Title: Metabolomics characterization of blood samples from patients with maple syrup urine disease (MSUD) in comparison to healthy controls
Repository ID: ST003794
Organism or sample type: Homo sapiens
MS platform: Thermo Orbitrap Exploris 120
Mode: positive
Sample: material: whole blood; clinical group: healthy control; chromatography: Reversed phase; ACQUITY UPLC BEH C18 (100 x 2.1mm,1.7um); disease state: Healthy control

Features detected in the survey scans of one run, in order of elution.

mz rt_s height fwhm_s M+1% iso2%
650.4397 150 1.5e6 9 34 7
84.5100 150 1.6e5 2 - -
730.5946 150 1.4e5 25 - -
745.5943 150 1.1e5 10 - -
682.3636 152 1.2e5 2 31 -
631.4504 152 1.4e5 4 55 -
653.4638 152 1.2e5 3 83 -
343.7874 153 2.0e5 24 - -
226.9515 153 1.5e5 21 - -
131.1625 153 1.8e5 91 - -
84.5100 153 1.5e5 2 - -
609.4372 153 1.4e5 3 68 -
587.4243 153 1.3e5 3 66 -
110.0202 153 1.2e6 6 - -
716.5523 153 1.8e5 7 - -
676.4555 153 1.2e5 11 - -
182.9851 154 6.8e5 6 - -
141.9586 154 1.9e5 6 - -
543.3980 154 1.4e5 4 64 -
154.9902 154 2.3e5 6 - -
88.0758 154 2.7e5 98 - -
539.4308 154 1.5e5 9 34 -
565.4109 154 1.4e5 5 - -
98.5122 155 4.7e5 5 - -
521.4202 155 4.5e5 4 37 -
561.4128 155 2.7e5 5 41 -
521.3848 155 1.5e5 3 53 -
556.4573 155 1.2e5 4 - -
469.3888 155 5.4e5 5 32 -
672.5262 155 2.3e5 8 56 -
89.5068 155 2.0e5 6 - -
499.3716 155 1.7e5 4 45 -
477.3581 155 1.3e5 4 - -
145.1700 155 1.3e5 21 - -
628.4998 155 3.5e5 8 39 -
123.0918 156 1.6e5 89 - -
391.3418 156 3.7e5 6 32 -
540.4472 157 6.9e5 8 33 9
584.4736 157 5.3e5 8 31 -
413.3238 157 4.8e5 8 23 -
457.3501 157 4.6e5 6 25 -
496.4208 157 1.0e6 7 32 5
436.3997 157 7.8e5 6 27 -
369.2975 157 4.2e5 8 22 -
480.4260 157 2.8e5 7 - -
501.3763 157 1.1e5 9 41 -
392.3735 157 8.1e5 6 27 -
365.3454 157 2.2e5 7 - -
347.3155 157 2.0e5 8 - -
364.3422 158 9.6e5 8 - -
330.2462 158 1.3e5 7 - -
69.0446 158 8.0e5 33 - -
621.3107 160 9.4e5 4 40 -
84.2861 160 4.0e5 28 - -
732.5541 160 4.0e5 42 - -
788.6078 160 3.7e5 63 - -
694.4000 160 3.6e5 4 39 -
84.5100 160 2.1e5 8 - -
656.2265 160 2.0e5 3 64 35
84.3975 160 1.9e5 49 - -
763.5951 160 1.1e5 43 - -
128.1183 160 1.2e5 1 - -
664.3533 161 3.5e5 3 46 -
628.1951 161 7.6e5 4 51 34
610.5044 161 2.1e5 6 43 -
70.9268 161 1.4e5 4 - -
679.3640 161 9.0e5 4 45 9
615.4599 161 3.3e5 5 - -
681.4839 161 2.3e5 8 41 -
659.2669 161 2.1e5 4 37 -
593.4780 161 1.2e5 7 47 -
792.5531 161 1.1e5 10 - -
822.5632 161 1.1e5 4 - -
672.4216 161 1.1e6 4 - -
832.5837 161 1.0e6 5 - -
532.3376 161 5.8e5 4 30 -
534.2959 161 5.5e5 4 29 -
563.4285 161 4.4e5 3 34 -
723.5417 161 3.6e5 5 - -
482.3606 161 3.4e5 15 - -
697.5260 161 3.2e5 5 - -
491.3709 161 2.4e5 4 37 -
686.4387 161 2.1e5 6 - -
658.4060 161 1.9e5 3 36 -
684.3193 161 1.8e5 2 38 -
558.4730 161 1.5e5 5 44 -
502.3270 161 1.5e5 3 - -
799.5460 161 1.4e5 6 - -
776.5210 161 1.3e5 5 59 -
817.6265 161 1.2e5 7 - -
519.4045 161 1.2e5 5 - -
89.8431 161 1.2e5 5 - -
742.5385 161 1.1e5 7 - -
101.0711 162 1.4e6 1 - -
530.3583 162 6.5e5 4 - -
508.3763 162 4.0e5 14 33 -
726.5610 162 3.9e5 5 28 -
644.3901 162 3.0e5 4 37 -
207.1591 162 2.8e5 77 - -
560.3116 162 1.3e5 4 - -
